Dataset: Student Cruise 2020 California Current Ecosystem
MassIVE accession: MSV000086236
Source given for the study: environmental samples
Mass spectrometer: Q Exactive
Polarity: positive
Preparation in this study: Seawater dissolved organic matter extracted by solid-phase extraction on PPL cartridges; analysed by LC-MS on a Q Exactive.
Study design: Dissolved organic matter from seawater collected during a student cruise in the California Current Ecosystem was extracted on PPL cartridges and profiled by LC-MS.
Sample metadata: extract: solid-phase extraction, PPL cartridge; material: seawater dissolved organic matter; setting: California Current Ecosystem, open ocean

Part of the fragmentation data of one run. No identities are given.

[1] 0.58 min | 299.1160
mass: [80.9485, 82.9454, 85.0292, 124.8980, 127.0396, 138.9064, 164.9309, 180.8934, 182.8912, 299.1164]
RelativeIntensity: [100, 6, 6, 9, 5, 4, 5, 28, 5, 20]

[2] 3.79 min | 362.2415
mass: [263.0910, 267.0867, 281.1025, 299.1129, 309.0972, 309.1339, 327.1077, 344.1536, 345.1517, 362.2401]
RelativeIntensity: [4, 5, 6, 6, 6, 5, 7, 4, 4, 100]

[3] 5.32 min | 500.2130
mass: [341.1390, 369.1343, 387.1455, 405.1613, 415.1406, 419.1780, 433.1564, 447.1648, 465.1814, 500.2196]
RelativeIntensity: [70, 62, 76, 73, 61, 62, 62, 91, 100, 56]

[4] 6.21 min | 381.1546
mass: [215.1069, 229.1221, 243.1014, 243.1383, 257.1176, 275.1282, 303.1232, 331.1198, 349.1320, 381.1497]
RelativeIntensity: [92, 66, 83, 67, 88, 69, 100, 64, 73, 91]

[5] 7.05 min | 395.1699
mass: [215.1069, 229.1225, 243.1019, 257.1172, 271.1335, 285.1127, 303.1237, 317.1389, 363.1441, 395.1672]
RelativeIntensity: [81, 83, 69, 94, 78, 81, 71, 100, 71, 83]

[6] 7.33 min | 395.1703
mass: [173.0960, 215.1068, 229.1222, 243.1014, 257.1171, 271.1332, 285.1123, 299.1283, 317.1383, 395.1688]
RelativeIntensity: [60, 61, 79, 65, 85, 71, 62, 61, 85, 100]

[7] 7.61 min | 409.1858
mass: [211.1122, 229.1225, 243.1384, 253.1230, 271.1330, 299.1280, 313.1431, 331.1543, 359.1488, 377.1609]
RelativeIntensity: [76, 72, 74, 84, 88, 100, 73, 97, 84, 83]

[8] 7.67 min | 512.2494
mass: [99.0268, 276.9720, 325.1434, 339.1599, 385.1678, 399.1836, 417.1970, 445.1960, 463.1582, 477.2201]
RelativeIntensity: [56, 100, 50, 50, 62, 56, 55, 69, 56, 70]

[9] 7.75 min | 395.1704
mass: [215.1067, 229.1222, 243.1016, 257.1177, 285.1124, 299.1646, 303.1233, 317.1387, 363.1435, 395.1690]
RelativeIntensity: [71, 78, 74, 100, 76, 78, 75, 87, 75, 87]

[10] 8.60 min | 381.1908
mass: [93.0704, 187.1120, 201.0913, 229.1224, 243.1381, 257.1164, 271.1333, 289.1441, 303.1595, 349.1649]
RelativeIntensity: [67, 66, 78, 98, 94, 67, 100, 79, 92, 89]

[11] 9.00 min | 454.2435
mass: [184.0737, 299.1645, 327.1600, 341.1741, 345.1333, 345.1704, 359.1859, 387.1813, 405.1966, 419.2090]
RelativeIntensity: [64, 62, 87, 60, 60, 61, 100, 78, 96, 66]

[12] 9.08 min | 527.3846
mass: [81.0705, 105.0706, 109.0653, 119.0859, 121.1014, 123.0809, 135.0806, 159.0811, 509.3725, 527.3849]
RelativeIntensity: [6, 7, 6, 7, 6, 6, 6, 7, 12, 100]

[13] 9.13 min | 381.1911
mass: [201.1273, 215.1068, 229.1223, 243.1378, 257.1176, 271.1332, 289.1436, 303.1596, 331.1542, 349.1656]
RelativeIntensity: [66, 68, 100, 83, 64, 84, 90, 65, 66, 63]

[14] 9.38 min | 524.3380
mass: [93.0705, 95.0495, 95.0861, 107.0858, 109.0653, 119.0858, 123.0806, 133.1014, 276.1958, 524.3383]
RelativeIntensity: [13, 10, 12, 12, 10, 10, 10, 12, 17, 100]

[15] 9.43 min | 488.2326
mass: [95.0861, 119.0856, 329.1385, 347.1494, 366.2190, 379.1779, 384.2298, 407.1713, 439.2029, 488.2320]
RelativeIntensity: [14, 14, 15, 15, 25, 18, 29, 20, 17, 100]

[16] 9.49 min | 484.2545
mass: [84.0563, 119.0859, 297.1489, 343.1546, 357.1701, 375.1827, 403.1773, 417.1879, 435.2050, 484.2614]
RelativeIntensity: [34, 36, 31, 33, 40, 35, 37, 31, 42, 100]

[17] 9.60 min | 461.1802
mass: [81.0705, 93.0705, 95.0862, 105.0704, 107.0860, 119.0858, 133.1014, 135.0807, 237.0022, 425.2993]
RelativeIntensity: [51, 50, 46, 47, 59, 60, 45, 46, 72, 100]

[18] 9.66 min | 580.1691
mass: [93.0703, 95.0495, 109.0650, 119.0857, 135.0808, 145.1013, 184.0728, 458.1550, 476.1659, 580.1684]
RelativeIntensity: [26, 27, 24, 27, 31, 25, 29, 30, 32, 100]

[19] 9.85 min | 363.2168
mass: [105.0703, 119.0859, 133.1014, 183.1167, 229.1229, 275.1848, 285.1848, 303.1802, 313.1801, 363.2141]
RelativeIntensity: [54, 55, 59, 55, 61, 56, 56, 100, 55, 59]

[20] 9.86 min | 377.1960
mass: [197.1325, 225.1273, 239.1429, 243.1380, 267.1386, 285.1490, 299.1645, 317.1751, 345.1699, 377.1938]
RelativeIntensity: [53, 63, 61, 66, 83, 97, 80, 70, 100, 60]

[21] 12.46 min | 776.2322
mass: [91.0579, 167.0556, 223.0637, 225.0430, 285.0096, 299.0618, 355.0702, 359.0287, 371.1011, 429.0891]
RelativeIntensity: [63, 21, 30, 24, 49, 85, 100, 60, 25, 23]
